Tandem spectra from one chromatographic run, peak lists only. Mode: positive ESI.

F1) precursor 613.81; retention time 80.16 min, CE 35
   Product m/z      Abundance
      596.3023            100
      595.3130             66
      452.8123             57
      533.2398             47
      267.1577             41
      486.9786             38
      502.6877             37
      577.5848             25
      451.2764             25
      365.3092             20
      233.2834             18
      490.1028             17
      448.5344             16
      355.2831             11
      484.3098              8

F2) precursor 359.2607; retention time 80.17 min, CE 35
   Product m/z      Abundance
      342.1558            100
      343.0390             41
      196.9705             19
      179.0198             19
      251.1915             19
      293.3424             15
      310.8557             14
      235.2719             13
      169.1820             12
      275.2473             12
      307.2036             10
      161.0801              9
      341.4068              8
      266.3085              8
      329.0136              7
      126.9003              7
      147.0482              7
      150.9229              5
      330.3925              5
      155.0081              5
      133.1521              4
      249.2620              4
      287.7975              4
      248.2354              3
      164.8469              3
      295.1124              3
      286.2458              3
      118.9312              3
      191.2138              3
      184.9678              3
      134.9211              3
      217.1059              2
      173.0709              2
      215.0878              2
      210.7953              2
      189.1499              2

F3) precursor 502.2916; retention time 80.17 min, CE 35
   Product m/z      Abundance
      485.3138            100
      362.3948             28
      484.3279             17
      270.2550             12
      252.8269              5
      326.1433              4
      204.0116              3
      345.0825              3
      468.3024              3
      461.4489              3
      394.8675              3
      371.0151              2
      486.4865              2
      215.1294              2
      201.1320              2

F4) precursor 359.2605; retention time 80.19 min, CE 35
   Product m/z      Abundance
      341.2650            100
      251.2604             15
      323.2328              8
      265.2878              8
      310.1200              2

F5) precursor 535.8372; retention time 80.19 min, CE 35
   Product m/z      Abundance
      517.4279            100
      491.7794             46
      158.0267             32
      474.9692             12
      356.0938             11
      421.4089             10
      403.1262             10
      454.7974             10
      427.3763              9
      464.3601              9
      525.5489              5
      418.1091              5
      519.0190              5
      311.2959              4
      419.1333              4

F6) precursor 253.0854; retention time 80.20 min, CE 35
   Product m/z      Abundance
      151.0432            100
      197.1067             67
      217.0386             51
      235.1619             42
      239.0690             33
      165.0188             19
      210.9685             18
       80.9426             16
      107.0926             13
      130.9663             11
      207.1741             10
      186.0876              8
       90.9871              8
      180.0937              7
      152.1860              3

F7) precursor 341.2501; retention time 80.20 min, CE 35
   Product m/z      Abundance
      325.2394            100
      307.3557              6

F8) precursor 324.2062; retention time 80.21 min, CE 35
   Product m/z      Abundance
      268.1552            100
      212.1350              4

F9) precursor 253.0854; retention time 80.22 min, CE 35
   Product m/z      Abundance
      150.9899            100
      235.2567             75
      197.1798             32
      217.1529             25
      211.0138             17
      237.9068             14
      161.0055              9
      135.1719              9
      225.2730              8
      178.9462              8
      153.0882              8
      223.1381              7
      209.2411              7
      168.9864              7
      128.9897              7
      207.1659              7
      191.0268              7
       97.0136              6
      124.9871              5
      137.1225              5
      115.0319              5
      185.1769              4
      181.0620              4
      145.0308              4
      138.9983              4
      175.1895              3
      123.0998              3
      155.0462              3
      121.1194              3
      108.8767              3
      188.8012              2

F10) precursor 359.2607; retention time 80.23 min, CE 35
   Product m/z      Abundance
      341.3111            100
      251.2021             17
      323.3226             13
      315.3654             12
      265.2580              7
      331.3951              6
      263.2448              6
      342.4260              5
      296.1884              5
      257.1546              4
      291.1252              4
      193.1561              3
      179.0235              3
      313.3198              3
      233.1950              2
      140.9258              2

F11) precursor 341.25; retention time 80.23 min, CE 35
   Product m/z      Abundance
      325.3007            100
      307.1795              3

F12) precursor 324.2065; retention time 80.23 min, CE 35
   Product m/z      Abundance
      268.1981            100

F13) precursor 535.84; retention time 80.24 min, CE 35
   Product m/z      Abundance
      463.4448            100
      287.1942             67
      351.3583             31
      431.2522             24
      415.0054             21
      434.3178             19
      359.1357             16
      376.1083             15

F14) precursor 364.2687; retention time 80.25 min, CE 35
   Product m/z      Abundance
      305.2520            100
      347.2873             98
      346.0702             43
      203.1297             25
      225.0399             24
      277.2072             17
      318.9226             14
      321.0256             11
      354.8655             11
      323.1310              9
      362.0089              8
      295.0374              8
      177.1126              8
      337.3175              7
      108.8630              6
      139.0904              6
      133.0561              5
      280.8422              5
      149.1857              5
      169.1176              5
      299.0807              4
      273.7454              4
      279.0841              4
      111.1284              4
      175.1158              3
      206.9162              3
      150.9623              3
      306.0891              3
      313.1107              3
      315.0942              3
      145.0026              2
      155.1202              2
      119.0017              2

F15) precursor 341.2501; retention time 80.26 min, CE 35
   Product m/z      Abundance
      325.2248            100
      307.2526              7

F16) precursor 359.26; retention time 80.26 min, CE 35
   Product m/z      Abundance
      341.3365            100
      251.1751             22
      268.9921             11
      296.2760              8
      342.0936              8
      172.9901              3
      263.2855              2
      323.1842              2

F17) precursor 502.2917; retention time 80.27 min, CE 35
   Product m/z      Abundance
      485.2972            100
      362.3230             36
      441.3180              6
      484.1678              5
      361.4014              4
      442.4906              4
      287.6892              4
      461.9102              4
      453.0854              3

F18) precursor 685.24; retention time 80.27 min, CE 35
   Product m/z      Abundance
      544.9260            100
      667.2070             63
      343.8079             42
      293.9431             29

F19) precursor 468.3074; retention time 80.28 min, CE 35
   Product m/z      Abundance
      450.4367            100
      183.9857             21

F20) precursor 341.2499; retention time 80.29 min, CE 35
   Product m/z      Abundance
      323.2695            100
      247.2657              5
      161.0896              3
      121.0420              2
      199.1563              2

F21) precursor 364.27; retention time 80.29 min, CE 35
   Product m/z      Abundance
      346.1217            100
      347.2422             68
      305.1299             40
      185.1306             25
      340.3574             20
      328.0692             15
      203.1756             14
      315.2739             13
      222.9833             10
      137.0134             10
      135.0499              9
      293.3392              8
      122.8869              8
      131.1449              6
      290.8845              6
      354.7946              6
      125.0933              5
      328.9432              5
      175.0578              4
      321.2315              4
      296.8672              4
      218.8805              4
      228.1813              3
      253.3092              3
      287.2501              3
      310.2683              3
      188.9305              3
      319.7391              3
      169.1517              3
      203.8454              2
      161.1679              2
      295.2083              2

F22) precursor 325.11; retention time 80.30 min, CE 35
   Product m/z      Abundance
      268.1360            100
      269.2267             99
      307.3747             21
      270.8159             11
      278.2475              6
      261.1052              4
      223.2465              4
      131.0444              4
      159.1562              3
      235.7544              3
      241.1639              2
      230.9777              2
      145.0312              2
      225.2735              2

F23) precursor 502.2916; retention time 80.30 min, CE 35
   Product m/z      Abundance
      485.0992            100
      473.2594             22
      442.3227             20
      405.4494             15
      467.0058             11
      361.3783              7
      459.4652              6
      331.2718              5
      485.7712              5
      213.0424              4
      302.1125              3

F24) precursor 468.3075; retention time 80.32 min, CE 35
   Product m/z      Abundance
      450.3869            100
      184.1079             17

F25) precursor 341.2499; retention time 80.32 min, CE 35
   Product m/z      Abundance
      323.2737            100
      247.2234              6
      231.0514              3
      305.2922              2
      161.0154              2
      173.0003              2
      245.1469              2

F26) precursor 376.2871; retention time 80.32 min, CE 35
   Product m/z      Abundance
      341.2922            100
      359.0837             67
      358.1273             31
      327.3806             15
      291.0812             10
      238.9061              6
      165.1213              6
      187.1401              6
      332.1957              5
      318.1331              5
      181.1804              5
      270.0329              4
      257.1706              4
      209.0740              4
      177.0460              4
      317.2411              3
      323.0965              3
      138.1291              2
      227.1330              2
      255.2602              2

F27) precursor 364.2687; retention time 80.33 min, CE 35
   Product m/z      Abundance
      345.9622            100
      347.1550             53
      305.1925             38
      203.0681             34
      134.9615             28
      315.3669             25
      300.9143             21
      329.0623             20
      355.9866             20
      124.8965             18
      207.1025             17
      295.1270             15
      253.8233             15
      126.9705             15
      275.2398             15
      185.1427             14
      140.9544             13
      122.9933             13
      133.1273             12
      328.0026             10
      311.1003              8
      214.9913              7
      164.9691              7
      237.2474              7
      323.1862              7
      319.0829              7
      213.9645              7
      297.1232              7
      153.0961              7
      235.2301              6
      112.8752              6
      223.0557              6
      191.0841              6
      283.1338              6
      169.1971              5
      285.0039              4

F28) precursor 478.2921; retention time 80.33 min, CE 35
   Product m/z      Abundance
      460.2337            100
      337.2170             72
      417.3745              7
      263.0457              4
      152.8543              3
      384.1806              3
      240.9936              3

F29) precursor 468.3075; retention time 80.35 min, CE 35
   Product m/z      Abundance
      450.3676            100
      184.0891             26

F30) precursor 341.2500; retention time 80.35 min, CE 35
   Product m/z      Abundance
      323.3117            100
      247.2639              5
      245.1998              4
      135.0187              2

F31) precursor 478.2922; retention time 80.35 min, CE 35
   Product m/z      Abundance
      460.2119            100
      337.3324             54
      416.9986              3
      391.3037              2

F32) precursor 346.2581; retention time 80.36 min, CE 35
   Product m/z      Abundance
      328.0343            100
      293.3162             78
      310.3565             67
      328.9917             65
      311.1075             38
      253.2671             35
      140.9921             34
      251.2147             28
      235.2086             25
      315.1234             25
      183.0315             24
      279.3487             22
      169.1117             22
      304.0728             21
      337.7968             20
      297.1357             20
      199.1017             19
      153.0624             18
      227.1201             18
      193.0445             18
      180.9916             17
      205.1842             12
      124.0266             12
      282.8394             12
      286.1599             11
      172.9832             11
      309.1776             10
      255.1975             10
      301.1801             10
      135.0385             10
      197.1344              9
      318.0334              9
      201.1149              9
      223.2266              8
      167.0247              8
      179.0460              8

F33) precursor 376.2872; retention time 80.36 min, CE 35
   Product m/z      Abundance
      341.1357            100
      327.2883             17
      211.1180             14
      359.3474             13
      334.8548             11
      313.2032             10
      253.9671              9
      195.8724              9
      191.1248              9
      331.2209              8
      348.2232              7
      283.1309              7
      341.7949              6
      262.2627              6
      291.3479              5
      185.9334              5
      267.0265              5
      226.1685              4
      161.1078              4
      312.1209              4
      269.0850              4
      228.8959              4
      281.0114              4
      188.9090              3
      301.0334              3
      151.1263              3
      240.2729              3
      344.8305              2
      243.0958              2
      179.0990              2
      225.0399              2

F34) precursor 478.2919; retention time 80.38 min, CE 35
   Product m/z      Abundance
      460.2614            100
      337.3800             61
      434.3638              3
      417.2344              2
      413.4600              2

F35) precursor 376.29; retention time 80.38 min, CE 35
   Product m/z      Abundance
      359.1291            100
      341.4099             84
      358.0866             40
      327.2523             30
      309.2593             14
      353.6701             14
      182.9850             11
      243.0879              8
      169.1772              8
      262.1261              7
      226.9323              6
      209.0282              6
      354.3486              4
      189.9782              4
      203.1600              4
      295.0428              4
      191.1154              3
      131.0760              3
      334.7582              2

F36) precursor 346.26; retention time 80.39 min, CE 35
   Product m/z      Abundance
      328.2424            100
      329.0541             74
      310.7718             39
      305.0489             26
      235.2232             17
      286.8943             17
      197.1739             16
      210.9919             13
      165.0901             10
      169.0315             10
      185.0521             10
      277.2513              8
      146.8594              8
      142.8414              7
      327.2819              7
      282.8203              7
      233.1564              6
      279.0988              6
      205.1016              5
      198.7971              5
      315.1418              5
      221.1148              5
      202.0729              5
      213.0830              5
      275.2439              4
      246.1607              4
      297.2603              4
      239.2521              4
      154.9951              3
      174.9725              3
      266.8843              3
      249.2581              3
      225.0732              2

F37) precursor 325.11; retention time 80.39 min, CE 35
   Product m/z      Abundance
      269.2208            100
      268.2126             93
      307.1751             27
      288.7340             21
      297.3709              6
      270.8463              4
      163.0454              4
      144.8419              3
      267.0664              3
      253.2926              3
      153.0342              2
      247.9969              2
      205.0336              2

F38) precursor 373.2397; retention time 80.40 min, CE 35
   Product m/z      Abundance
      355.4328            100
      279.1306             21
      133.0787             17
      327.2133             12
      356.3208             11
      311.2940             10
      256.8136              9
      147.1734              7
      151.1251              7
      237.1211              6
      313.2032              5
      117.0947              4
      300.7676              4
      261.2506              2

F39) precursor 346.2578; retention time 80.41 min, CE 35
   Product m/z      Abundance
      275.2573            100
      310.0960             58
      299.9535             48
      151.0358             40
      189.1563             32
      253.1777             31
      223.1809             26
      251.1427             23
      216.9302             21
      241.1263             19
      134.9113             19
      183.1783             18
      279.0114             18
      118.9494             17
      221.2200             17
      297.0852             16
      329.3528             15
      195.1997             15
      165.1150              9
      236.2278              9
      238.9563              8
      167.0726              8
      325.8585              6

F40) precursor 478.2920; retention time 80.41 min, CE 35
   Product m/z      Abundance
      461.2381            100
      338.4089             51
      460.3941             17
      337.2367              9
      471.0726              4
      343.1084              3
      462.0374              3
      425.1515              2
      405.1525              2
      418.0456              2

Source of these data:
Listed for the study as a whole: food metagenome, blank sample
Instrument: LTQ-FT (Thermo Fisher Scientific)
Run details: organism: food metagenome; food: Liquid milk
Project: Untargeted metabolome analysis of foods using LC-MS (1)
